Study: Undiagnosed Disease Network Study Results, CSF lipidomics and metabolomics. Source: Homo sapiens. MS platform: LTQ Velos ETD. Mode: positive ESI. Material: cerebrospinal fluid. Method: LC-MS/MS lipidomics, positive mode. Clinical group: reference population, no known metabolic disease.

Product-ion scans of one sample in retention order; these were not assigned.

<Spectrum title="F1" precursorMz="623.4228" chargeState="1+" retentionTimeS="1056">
<mz>453.3257 493.3843 502.9132 535.2010 538.5382 563.3201 564.4038 565.4309 567.3589 579.2647 587.5386 605.3378 606.2318 615.0163</mz>
<ab>10 15 13 14 21 63 11 28 20 15 15 61 15 100</ab>
</Spectrum>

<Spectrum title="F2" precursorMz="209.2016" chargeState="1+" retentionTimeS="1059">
<mz>107.0912 113.1107 124.1427 139.1710 149.0376 151.1054 152.1971 153.1655 163.1232 166.0990 167.1427 182.1887 191.1059 206.1535</mz>
<ab>3 4 9 24 55 10 26 12 5 7 48 58 100 3</ab>
</Spectrum>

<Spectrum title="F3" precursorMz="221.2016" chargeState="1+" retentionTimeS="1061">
<mz>125.1007 132.9995 147.1918 161.1931 162.1039 163.1929 164.1444 165.1821 175.1742 179.1671 189.1304 193.1540 203.1582 204.1701</mz>
<ab>12 3 6 16 5 22 13 7 17 20 4 13 100 23</ab>
</Spectrum>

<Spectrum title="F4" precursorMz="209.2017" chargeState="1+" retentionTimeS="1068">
<mz>100.1187 113.0698 135.1401 139.1110 149.0342 152.1649 153.1774 163.1951 167.0623 173.1568 177.1571 181.2010 191.0656 192.1662</mz>
<ab>12 4 7 26 52 35 18 3 39 4 3 7 100 12</ab>
</Spectrum>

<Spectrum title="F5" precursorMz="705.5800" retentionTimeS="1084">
<mz>124.9999 184.0737 185.0774 186.0781</mz>
<ab>3 100 25 11</ab>
</Spectrum>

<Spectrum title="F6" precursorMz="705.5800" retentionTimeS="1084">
<mz>184.0443 185.0269 186.0174 686.5937 687.5820</mz>
<ab>100 28 10 6 11</ab>
</Spectrum>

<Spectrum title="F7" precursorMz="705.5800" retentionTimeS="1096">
<mz>184.0738 185.0774 186.0782</mz>
<ab>100 27 11</ab>
</Spectrum>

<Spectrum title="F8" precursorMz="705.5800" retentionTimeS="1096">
<mz>184.0269 185.1037 186.0711 237.0554 687.6069</mz>
<ab>100 32 12 3 16</ab>
</Spectrum>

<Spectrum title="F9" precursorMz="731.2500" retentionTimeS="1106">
<mz>184.0648 185.0443 237.0368 238.0437 681.2079 682.1586 712.5627</mz>
<ab>66 10 10 4 29 100 9</ab>
</Spectrum>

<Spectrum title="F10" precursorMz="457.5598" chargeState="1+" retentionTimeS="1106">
<mz>121.0090 122.0508 123.1006 301.7581 325.2273 369.1820 397.2806 399.2468 439.3065 440.2908</mz>
<ab>100 4 3 4 4 2 5 4 7 3</ab>
</Spectrum>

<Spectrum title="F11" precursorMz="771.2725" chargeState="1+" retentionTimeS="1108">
<mz>144.8349 159.8078 162.9560 184.0737 185.0227 239.0949 357.8354 361.3309 368.6620 384.0550 537.5650 549.4846 711.4307 712.4362</mz>
<ab>4 3 70 100 3 3 4 3 3 3 3 8 24 14</ab>
</Spectrum>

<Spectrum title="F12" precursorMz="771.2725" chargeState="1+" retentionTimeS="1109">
<mz>184.0400 587.4789 711.4094 712.4614</mz>
<ab>3 4 100 53</ab>
</Spectrum>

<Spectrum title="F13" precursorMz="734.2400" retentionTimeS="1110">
<mz>184.0363 185.0368 186.0914 237.0717 237.9791 239.0553 683.3110 684.4199 685.1675</mz>
<ab>96 17 2 3 2 5 2 14 100</ab>
</Spectrum>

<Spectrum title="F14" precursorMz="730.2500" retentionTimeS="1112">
<mz>184.0835 237.1151 681.2162</mz>
<ab>18 11 100</ab>
</Spectrum>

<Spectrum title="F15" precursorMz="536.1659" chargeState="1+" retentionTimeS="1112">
<mz>147.0661 149.0453 167.0559 221.0850 223.0644 225.0436 239.0959 281.0520 299.0624 326.9666 341.0187 344.9773 359.0295 415.0380</mz>
<ab>16 47 5 14 9 4 4 100 61 14 15 17 9 41</ab>
</Spectrum>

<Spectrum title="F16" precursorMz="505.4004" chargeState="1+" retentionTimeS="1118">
<mz>281.0459 282.1689 283.0784 300.9365 416.9502 445.4265 447.3031 469.5204 470.3852 487.3745 488.3347 496.0221 497.0522 505.4052</mz>
<ab>19 10 16 8 24 10 15 7 7 49 28 7 79 100</ab>
</Spectrum>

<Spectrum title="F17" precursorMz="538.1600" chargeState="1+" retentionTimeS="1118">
<mz>281.0302 282.0635 283.0659 505.0775 520.2803 521.1614</mz>
<ab>8 3 11 36 6 100</ab>
</Spectrum>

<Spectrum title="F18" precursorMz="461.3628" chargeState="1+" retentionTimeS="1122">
<mz>83.0971 85.0960 99.0937 113.1335 149.0199 155.0881 289.0826 303.1701 307.1612 321.2016 401.0632 443.3186 444.3022 452.8427</mz>
<ab>7 36 39 6 10 53 100 71 32 27 3 8 4 5</ab>
</Spectrum>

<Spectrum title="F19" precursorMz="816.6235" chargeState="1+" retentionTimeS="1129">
<mz>478.3983 502.4120 560.3832 631.6592 633.4655 675.5724 757.6169 758.6437 780.7928 781.7585 797.7914 799.0840 799.7842 816.6320</mz>
<ab>11 34 4 14 6 44 20 100 10 15 5 7 49 50</ab>
</Spectrum>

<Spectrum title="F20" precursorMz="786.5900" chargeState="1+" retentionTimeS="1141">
<mz>184.0054 185.0260 186.0178</mz>
<ab>100 28 10</ab>
</Spectrum>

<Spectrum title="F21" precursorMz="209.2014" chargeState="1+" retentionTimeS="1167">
<mz>113.1439 135.1725 139.1711 149.0587 152.1976 153.1555 163.1596 166.2178 167.1199 168.0475 177.1810 181.1617 182.1917 191.1927</mz>
<ab>4 7 28 82 31 18 8 5 41 7 5 4 67 100</ab>
</Spectrum>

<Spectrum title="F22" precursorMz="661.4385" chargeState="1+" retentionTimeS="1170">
<mz>493.2518 549.3146 605.3775 661.4396</mz>
<ab>24 83 100 47</ab>
</Spectrum>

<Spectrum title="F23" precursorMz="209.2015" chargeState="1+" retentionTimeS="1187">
<mz>113.1433 121.1078 135.1307 137.0956 139.1845 149.0948 151.1756 165.1401 166.1507 167.0897 168.0544 177.1999 182.1976 191.1040</mz>
<ab>4 3 5 2 34 75 13 3 5 33 3 2 64 100</ab>
</Spectrum>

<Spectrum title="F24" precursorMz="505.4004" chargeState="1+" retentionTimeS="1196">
<mz>291.2698 318.9523 407.3791 417.3135 445.1577 446.3996 447.3256 461.3538 470.3189 475.2008 487.3363 488.3692 497.1067 499.7941</mz>
<ab>5 7 6 7 16 6 8 6 7 7 26 25 100 6</ab>
</Spectrum>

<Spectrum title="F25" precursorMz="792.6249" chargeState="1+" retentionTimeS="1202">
<mz>104.1071 124.9999 184.0737 262.2533 478.3299 479.3276 651.5342 774.5810</mz>
<ab>26 3 100 9 10 2 5 7</ab>
</Spectrum>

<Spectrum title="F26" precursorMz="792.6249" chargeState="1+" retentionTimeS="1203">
<mz>184.0187 262.2426 478.3371 479.3013 612.7057 651.5601 663.9130 664.6826 733.6550 734.6400 756.6599 757.5824 774.6300 775.5689</mz>
<ab>15 4 18 3 14 79 12 6 19 27 9 4 100 3</ab>
</Spectrum>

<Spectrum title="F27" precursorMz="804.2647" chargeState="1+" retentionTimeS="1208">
<mz>237.0867 311.1457 533.2063 754.6666 755.3204</mz>
<ab>17 2 2 17 100</ab>
</Spectrum>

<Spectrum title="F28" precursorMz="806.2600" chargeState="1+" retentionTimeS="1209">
<mz>223.0644 237.0799 238.0803 239.0763 311.0986 313.0963</mz>
<ab>2 100 25 25 5 2</ab>
</Spectrum>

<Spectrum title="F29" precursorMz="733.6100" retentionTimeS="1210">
<mz>184.0511 185.0524 186.0774 714.6494 715.7128</mz>
<ab>100 23 10 5 10</ab>
</Spectrum>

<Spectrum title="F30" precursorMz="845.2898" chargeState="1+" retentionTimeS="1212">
<mz>478.5438 479.5065 504.3223 505.4313 506.4530 577.6273 587.5153 588.3339 589.4037 760.6863 774.6949 784.6729 785.6895 815.2700</mz>
<ab>33 24 43 36 20 11 16 32 12 100 80 73 97 20</ab>
</Spectrum>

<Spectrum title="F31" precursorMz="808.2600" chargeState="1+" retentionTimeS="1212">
<mz>146.9825 163.0618 184.0736 223.0637 237.0800 238.0807 239.0765 240.0778 241.0727 264.2690 265.2739 311.0988 313.0939 625.5171</mz>
<ab>4 3 7 3 100 47 72 13 5 6 5 4 4 3</ab>
</Spectrum>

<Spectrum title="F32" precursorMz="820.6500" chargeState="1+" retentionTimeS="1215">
<mz>184.0597 637.6115 760.9420 761.6089 762.7096 782.6452 783.6567 803.5799</mz>
<ab>29 2 2 14 32 100 28 4</ab>
</Spectrum>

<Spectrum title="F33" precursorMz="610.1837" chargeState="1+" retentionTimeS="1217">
<mz>147.0661 149.0453 221.0851 239.0958 266.9999 281.0522 285.0107 299.0626 326.9670 344.9778 355.0710 400.9858 415.0379 418.9967</mz>
<ab>6 17 36 10 16 25 27 15 4 5 100 19 10 5</ab>
</Spectrum>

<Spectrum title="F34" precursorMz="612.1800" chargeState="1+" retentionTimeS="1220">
<mz>149.0452 221.0849 223.0814 267.0001 281.0521 283.0492 285.0104 287.0076 299.0626 355.0707 356.0715 357.0687 402.9833 417.0357</mz>
<ab>21 39 16 11 18 15 20 16 11 61 38 100 18 13</ab>
</Spectrum>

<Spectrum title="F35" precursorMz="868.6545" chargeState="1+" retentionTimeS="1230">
<mz>138.1318 146.9823 335.9790 504.3458 526.3292 578.5260 600.5072 603.5386 625.5200 724.5002 747.2859 749.5126 783.5733 808.5918</mz>
<ab>19 100 20 65 56 25 61 25 32 39 19 34 40 21</ab>
</Spectrum>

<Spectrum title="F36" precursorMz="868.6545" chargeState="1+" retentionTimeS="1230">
<mz>504.3815 506.5177 526.3420 586.3684 685.5344 783.6299 808.6276 809.5893 810.6195 816.7381 832.6204 833.6479 850.3635 851.4182</mz>
<ab>7 4 11 4 4 56 53 18 100 3 8 4 5 5</ab>
</Spectrum>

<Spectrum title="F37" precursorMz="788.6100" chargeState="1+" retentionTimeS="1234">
<mz>184.0500 185.0733 186.0245 404.3021 729.6888 770.7420 771.6796</mz>
<ab>100 25 10 3 3 2 4</ab>
</Spectrum>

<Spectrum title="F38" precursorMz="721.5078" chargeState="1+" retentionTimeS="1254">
<mz>184.0900 591.3622 597.4730 637.2645 647.6118 661.4658 662.4942 663.4463 664.3275 678.3521 679.4196 703.5023 704.5436 705.4828</mz>
<ab>17 10 7 8 9 27 7 100 10 6 6 19 17 70</ab>
</Spectrum>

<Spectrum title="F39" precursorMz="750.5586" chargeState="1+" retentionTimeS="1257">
<mz>184.0738 185.0774 186.0782 607.3843</mz>
<ab>100 23 9 2</ab>
</Spectrum>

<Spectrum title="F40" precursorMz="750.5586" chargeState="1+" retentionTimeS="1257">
<mz>184.0396 185.0379 186.0735 364.3176 390.3688 496.4591 604.6507 609.4874 625.6301 626.5479 663.4896 690.6461 715.5837 732.4828</mz>
<ab>100 19 5 3 3 3 3 6 15 19 16 3 4 4</ab>
</Spectrum>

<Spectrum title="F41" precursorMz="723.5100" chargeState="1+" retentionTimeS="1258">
<mz>577.8198 593.4083 599.4846 607.3804 608.5598 625.6385 662.7850 663.4301 664.4318 665.6101 704.1826 705.5078 706.5437 723.5135</mz>
<ab>4 4 29 6 4 4 3 60 100 4 4 23 30 44</ab>
</Spectrum>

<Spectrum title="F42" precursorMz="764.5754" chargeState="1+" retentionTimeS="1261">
<mz>102.1277 184.0732 185.0757 387.2917</mz>
<ab>100 6 2 3</ab>
</Spectrum>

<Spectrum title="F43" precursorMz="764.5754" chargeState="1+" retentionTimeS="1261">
<mz>184.1202 378.2204 387.3607 404.3197 583.6204 623.5485 640.6533 663.4347 679.3435 704.5630 705.6348 745.6447 746.6648 747.5325</mz>
<ab>35 100 32 37 13 13 18 90 17 14 18 15 77 27</ab>
</Spectrum>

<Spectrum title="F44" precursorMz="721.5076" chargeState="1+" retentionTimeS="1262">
<mz>184.0366 185.9751 445.5028 480.6650 505.5101 569.5159 581.4366 593.3215 619.5375 650.3035 661.4578 663.8305 685.6176 703.8615</mz>
<ab>100 38 26 32 38 28 40 32 41 25 28 28 47 40</ab>
</Spectrum>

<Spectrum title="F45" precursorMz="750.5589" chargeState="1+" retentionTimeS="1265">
<mz>107.0258 108.1184 139.8669 153.0386 184.0738 185.0774 186.0774 294.8628 296.9944 306.0330 392.9024 481.5370 495.2314 552.4028</mz>
<ab>2 3 2 2 100 20 6 3 2 2 2 2 4 2</ab>
</Spectrum>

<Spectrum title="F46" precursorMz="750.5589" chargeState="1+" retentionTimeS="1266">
<mz>184.0364 185.1040 186.0939 390.2583 608.8556 609.6898 620.4596 625.7041 626.6149 663.6103 664.5519 691.3087 707.6160 733.9156</mz>
<ab>100 26 8 15 13 30 6 27 25 29 7 9 17 7</ab>
</Spectrum>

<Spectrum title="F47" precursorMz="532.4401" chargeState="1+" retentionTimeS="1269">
<mz>346.3054 514.4258 515.4473</mz>
<ab>2 11 100</ab>
</Spectrum>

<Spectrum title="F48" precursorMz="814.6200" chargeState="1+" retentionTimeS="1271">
<mz>184.0253 185.0104 186.0054 755.5231</mz>
<ab>100 26 8 3</ab>
</Spectrum>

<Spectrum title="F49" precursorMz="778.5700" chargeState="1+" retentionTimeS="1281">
<mz>385.3053 386.3022 387.2878 389.2971 390.2879 392.3218 393.2897 394.2578 637.5526 760.6367</mz>
<ab>15 30 19 13 43 68 100 54 5 43</ab>
</Spectrum>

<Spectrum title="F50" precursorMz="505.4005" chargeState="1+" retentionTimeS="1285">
<mz>283.1075 331.0559 362.2976 363.3534 364.2545 407.2197 417.3488 445.3489 447.3105 469.2266 487.3763 488.3258 496.8615 497.4984</mz>
<ab>11 6 10 9 31 8 10 18 17 9 35 35 100 33</ab>
</Spectrum>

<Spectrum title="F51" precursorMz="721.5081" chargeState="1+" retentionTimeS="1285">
<mz>184.0341 185.0885 531.1042 591.3290 633.3716 636.4272 661.5499 662.4897 663.5429 685.4841 687.5353 702.8792 703.5972 704.5952</mz>
<ab>100 7 3 3 5 3 7 4 5 3 3 3 14 3</ab>
</Spectrum>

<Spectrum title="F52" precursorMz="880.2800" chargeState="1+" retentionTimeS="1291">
<mz>163.0609 223.0642 237.0798 238.0803 239.0763 311.0983 312.0995 313.0960</mz>
<ab>4 3 100 24 22 6 2 3</ab>
</Spectrum>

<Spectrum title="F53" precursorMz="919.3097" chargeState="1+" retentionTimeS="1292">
<mz>309.3232 492.5703 493.5204 768.8315 769.7683 818.8210 833.8085 834.8505 856.6985 858.6767 859.6426 860.7444 861.6865 901.7490</mz>
<ab>18 24 24 23 42 69 30 100 18 24 50 30 29 27</ab>
</Spectrum>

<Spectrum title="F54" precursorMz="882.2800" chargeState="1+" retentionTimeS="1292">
<mz>163.0609 223.0640 224.0641 237.0798 238.0804 239.0763 240.0770 241.0719 311.0983 312.0995 313.0962</mz>
<ab>6 3 2 100 47 58 9 4 4 3 5</ab>
</Spectrum>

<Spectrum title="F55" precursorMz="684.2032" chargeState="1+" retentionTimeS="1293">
<mz>149.0453 207.0329 221.0850 225.0436 239.0958 266.9997 281.0522 285.0107 299.0627 341.0188 355.0710 359.0297 400.9858 429.0900</mz>
<ab>27 9 44 25 11 9 18 17 11 100 65 66 17 38</ab>
</Spectrum>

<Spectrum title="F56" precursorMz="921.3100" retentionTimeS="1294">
<mz>493.5797 595.6794 621.4233 644.5338 819.1665 823.7194 836.9055 838.6252 860.7299 861.7267 862.7300 863.6361 903.6575 904.8851</mz>
<ab>31 18 39 18 21 19 24 32 61 100 77 22 52 52</ab>
</Spectrum>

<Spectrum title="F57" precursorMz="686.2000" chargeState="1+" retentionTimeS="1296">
<mz>149.0451 221.0848 225.0434 281.0521 341.0185 342.0192 343.0164 355.0705 356.0714 357.0690 359.0293 360.0296 361.0270 431.0877</mz>
<ab>52 63 35 22 90 50 100 59 28 59 59 35 62 49</ab>
</Spectrum>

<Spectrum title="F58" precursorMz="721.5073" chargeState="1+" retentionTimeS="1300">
<mz>159.9276 184.0736 185.0765 186.2298 242.8554 324.1404 329.2206 337.2335 496.7719 518.7784 538.8851 551.4835 606.3958 648.3324</mz>
<ab>5 100 12 5 6 5 6 5 5 5 6 5 5 5</ab>
</Spectrum>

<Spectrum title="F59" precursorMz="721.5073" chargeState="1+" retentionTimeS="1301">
<mz>184.0656 591.4162 623.4901 636.3234 660.8541 661.4971 662.6375 663.5889 665.4717 685.5295 702.6856 703.6760 704.7348 721.5076</mz>
<ab>10 4 3 4 4 5 5 7 3 5 3 14 9 100</ab>
</Spectrum>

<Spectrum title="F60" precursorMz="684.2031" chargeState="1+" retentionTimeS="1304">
<mz>147.0661 149.0451 221.0847 225.0435 239.0950 281.0515 285.0107 299.0622 341.0184 355.0704 359.0291 400.9860 429.0898 569.4058</mz>
<ab>8 26 42 24 12 14 14 11 100 63 62 14 34 8</ab>
</Spectrum>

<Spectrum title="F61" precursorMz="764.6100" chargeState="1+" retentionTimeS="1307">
<mz>184.0519 185.0434 186.0417</mz>
<ab>100 24 9</ab>
</Spectrum>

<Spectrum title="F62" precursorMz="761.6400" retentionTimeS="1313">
<mz>184.0652 185.0350 186.0898 742.6332 743.6309</mz>
<ab>100 21 5 10 10</ab>
</Spectrum>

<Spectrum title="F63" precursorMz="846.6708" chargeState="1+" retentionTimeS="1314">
<mz>184.0876 283.3251 309.3545 504.3730 506.4151 661.6656 705.6108 786.6637 787.5618 788.6165 810.6547 817.1937 828.8599 829.7841</mz>
<ab>5 7 8 22 7 8 10 8 32 100 20 8 14 11</ab>
</Spectrum>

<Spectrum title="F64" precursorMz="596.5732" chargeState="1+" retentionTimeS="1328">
<mz>425.0812 466.2596 467.3101 511.0779 522.4920 523.3727 536.3336 537.3404 538.3832 577.7804 578.6020 579.4995 587.9462 590.9932</mz>
<ab>7 7 10 6 7 27 7 14 17 9 31 100 7 5</ab>
</Spectrum>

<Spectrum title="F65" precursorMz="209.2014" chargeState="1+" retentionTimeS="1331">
<mz>83.1159 135.1448 138.1658 149.0281 150.9874 152.1538 153.1212 163.1188 166.1868 167.1433 177.1627 181.1510 182.2200 191.2019</mz>
<ab>5 6 4 83 6 40 17 4 13 46 4 7 100 92</ab>
</Spectrum>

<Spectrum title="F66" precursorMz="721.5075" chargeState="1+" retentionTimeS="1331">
<mz>97.0658 113.0955 125.0404 184.0734 201.8530 282.7288 373.3097 388.7470 465.1134 465.9113 545.7275 560.5040 653.0118</mz>
<ab>20 17 20 100 16 19 16 15 22 17 21 22 20</ab>
</Spectrum>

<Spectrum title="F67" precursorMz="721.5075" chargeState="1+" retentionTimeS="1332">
<mz>184.1057 560.5902 579.5048 580.6594 591.4193 631.5552 636.3926 647.4333 661.5598 663.4045 702.5946 703.5821 704.4944 721.5154</mz>
<ab>3 4 4 12 4 3 8 2 7 4 4 16 5 100</ab>
</Spectrum>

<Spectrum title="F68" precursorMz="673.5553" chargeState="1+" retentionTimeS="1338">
<mz>325.1933 331.1769 387.2643 429.1108 543.2480 588.6013 613.3207 614.5338 615.5044 617.1636 629.1885 655.5295 656.5762 664.7450</mz>
<ab>4 3 6 4 6 17 11 4 100 20 5 19 21 4</ab>
</Spectrum>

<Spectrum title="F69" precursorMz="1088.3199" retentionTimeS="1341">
<mz>739.8335 768.1115 823.6278 838.8000 844.5559 902.6302 926.9785 982.4875 1003.3785 1014.9172 1028.8192 1038.4708 1039.4275 1069.9587</mz>
<ab>38 35 27 43 24 37 41 26 69 25 69 47 45 100</ab>
</Spectrum>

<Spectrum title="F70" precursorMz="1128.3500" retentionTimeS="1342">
<mz>463.1682 756.9479 778.7764 811.5922 925.6279 935.9286 966.3823 1011.9518 1043.4399 1046.5452 1068.3424 1070.2417 1109.8003 1110.8286</mz>
<ab>31 31 37 30 32 26 32 38 38 36 75 44 58 100</ab>
</Spectrum>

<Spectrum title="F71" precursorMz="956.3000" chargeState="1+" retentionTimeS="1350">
<mz>163.0614 207.0692 223.0652 224.0643 225.0576 237.0800 238.0807 239.0765 240.0772 241.0732 311.0984 312.1005 313.0966</mz>
<ab>5 3 5 2 2 100 42 48 8 3 4 3 4</ab>
</Spectrum>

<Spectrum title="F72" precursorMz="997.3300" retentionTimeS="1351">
<mz>743.4437 795.7679 831.1040 835.4781 847.7456 853.8984 895.9103 911.6533 912.7342 936.7571 937.6191 938.5375 952.9808 979.7009</mz>
<ab>57 41 40 47 92 77 47 37 100 54 49 38 49 73</ab>
</Spectrum>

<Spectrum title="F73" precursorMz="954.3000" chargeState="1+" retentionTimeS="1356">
<mz>163.0609 207.0693 223.0640 237.0800 238.0806 239.0767 311.0988</mz>
<ab>4 3 5 100 24 17 5</ab>
</Spectrum>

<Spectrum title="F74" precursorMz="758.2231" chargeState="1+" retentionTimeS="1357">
<mz>147.0662 149.0454 221.0851 225.0437 239.0958 281.0522 285.0107 299.0626 326.9668 341.0190 344.9775 355.0711 359.0298 415.0382</mz>
<ab>19 59 49 26 13 100 13 61 14 74 16 40 47 50</ab>
</Spectrum>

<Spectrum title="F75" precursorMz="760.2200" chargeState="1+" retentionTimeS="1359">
<mz>149.0452 184.0739 221.0848 225.0436 281.0520 282.0522 283.0491 299.0624 341.0189 343.0163 355.0707 359.0294 415.0376 417.0363</mz>
<ab>90 35 53 32 100 43 40 64 61 39 35 39 36 39</ab>
</Spectrum>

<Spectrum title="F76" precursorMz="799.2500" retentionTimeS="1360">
<mz>184.0811 739.6029 781.6844</mz>
<ab>100 5 20</ab>
</Spectrum>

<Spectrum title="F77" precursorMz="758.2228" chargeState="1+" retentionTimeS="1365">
<mz>147.0661 149.0453 221.0850 225.0436 239.0959 281.0520 285.0108 299.0624 341.0186 344.9776 355.0708 359.0295 415.0378 429.0901</mz>
<ab>18 53 46 23 12 100 12 60 66 15 43 47 51 17</ab>
</Spectrum>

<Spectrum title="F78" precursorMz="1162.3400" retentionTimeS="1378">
<mz>355.1976 754.7007 812.5027 836.8636 838.7654 877.8442 1023.0095 1031.7611 1077.8745 1104.9453 1113.4811 1127.0016 1143.9110 1158.8390</mz>
<ab>29 34 82 33 29 43 36 30 46 30 100 30 68 33</ab>
</Spectrum>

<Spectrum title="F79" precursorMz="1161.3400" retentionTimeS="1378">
<mz>812.5089 813.7598 835.8841 877.8084 1027.8395 1076.6077 1077.3171 1102.8779 1112.1671 1116.0035 1117.0511 1119.3840 1143.1003 1143.9216</mz>
<ab>64 37 100 54 47 59 34 68 78 34 43 40 66 37</ab>
</Spectrum>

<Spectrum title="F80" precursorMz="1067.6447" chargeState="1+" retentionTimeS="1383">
<mz>787.3328 843.3960 899.4576 955.5200 1011.5842</mz>
<ab>20 88 100 95 15</ab>
</Spectrum>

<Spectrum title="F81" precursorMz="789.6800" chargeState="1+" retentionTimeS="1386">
<mz>184.0625 184.9949 186.0130 733.2991 771.6677</mz>
<ab>100 26 9 5 22</ab>
</Spectrum>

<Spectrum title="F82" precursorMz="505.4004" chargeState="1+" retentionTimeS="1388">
<mz>253.0592 364.3893 375.1409 407.2745 413.4311 445.3133 446.2175 447.2357 461.3272 487.3671 488.3263 497.0053 497.9218 505.4058</mz>
<ab>4 5 4 5 5 9 5 9 5 32 22 100 3 93</ab>
</Spectrum>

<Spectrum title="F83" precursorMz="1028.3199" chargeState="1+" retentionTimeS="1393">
<mz>149.0453 163.0610 207.0691 223.0641 237.0798 238.0804 239.0763 311.0986 312.0993</mz>
<ab>2 4 4 6 100 22 14 5 2</ab>
</Spectrum>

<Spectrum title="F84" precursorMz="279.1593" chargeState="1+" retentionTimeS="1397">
<mz>149.0237 279.1577</mz>
<ab>100 5</ab>
</Spectrum>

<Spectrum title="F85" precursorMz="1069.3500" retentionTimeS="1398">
<mz>785.6397 787.5176 957.6960 1009.5481 1012.5680 1013.7330</mz>
<ab>4 4 7 3 12 100</ab>
</Spectrum>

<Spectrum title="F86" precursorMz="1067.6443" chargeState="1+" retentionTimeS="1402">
<mz>843.3958 899.4587 955.5204 1011.5850</mz>
<ab>4 21 100 13</ab>
</Spectrum>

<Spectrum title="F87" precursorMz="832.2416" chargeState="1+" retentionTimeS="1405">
<mz>147.0659 149.0452 221.0848 225.0434 239.0957 266.9997 281.0519 285.0104 299.0623 341.0188 355.0707 359.0297 400.9854 415.0378</mz>
<ab>8 28 49 16 12 10 49 19 31 26 100 18 12 24</ab>
</Spectrum>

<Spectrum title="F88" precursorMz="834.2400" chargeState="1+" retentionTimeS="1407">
<mz>149.0453 221.0850 225.0440 281.0519 282.0529 283.0485 285.0110 299.0622 301.0598 341.0187 355.0708 356.0714 357.0691 417.0363</mz>
<ab>50 69 22 61 19 21 23 39 18 25 100 43 68 19</ab>
</Spectrum>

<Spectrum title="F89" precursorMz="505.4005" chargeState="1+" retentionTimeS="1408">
<mz>251.2508 281.1197 282.1147 283.1282 385.2793 407.3116 408.2766 417.0947 445.1894 447.2936 487.3740 488.3457 497.0449 505.3950</mz>
<ab>3 10 4 11 5 88 18 12 11 8 40 20 59 100</ab>
</Spectrum>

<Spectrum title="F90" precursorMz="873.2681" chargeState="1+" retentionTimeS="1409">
<mz>309.2445 687.2087 710.5864 711.5383 787.9288 796.1712 796.8781 812.8510 813.6787 814.6392 815.5582 854.6901 855.7401 856.5966</mz>
<ab>57 13 52 32 19 21 18 47 100 60 18 37 56 18</ab>
</Spectrum>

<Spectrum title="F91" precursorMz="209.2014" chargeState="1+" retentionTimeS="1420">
<mz>100.1383 113.1437 124.0862 139.1494 149.0186 151.1098 152.1376 153.1068 163.1737 167.0602 168.1292 182.1397 191.0805 192.1634</mz>
<ab>21 3 20 50 75 4 54 17 3 52 5 80 100 38</ab>
</Spectrum>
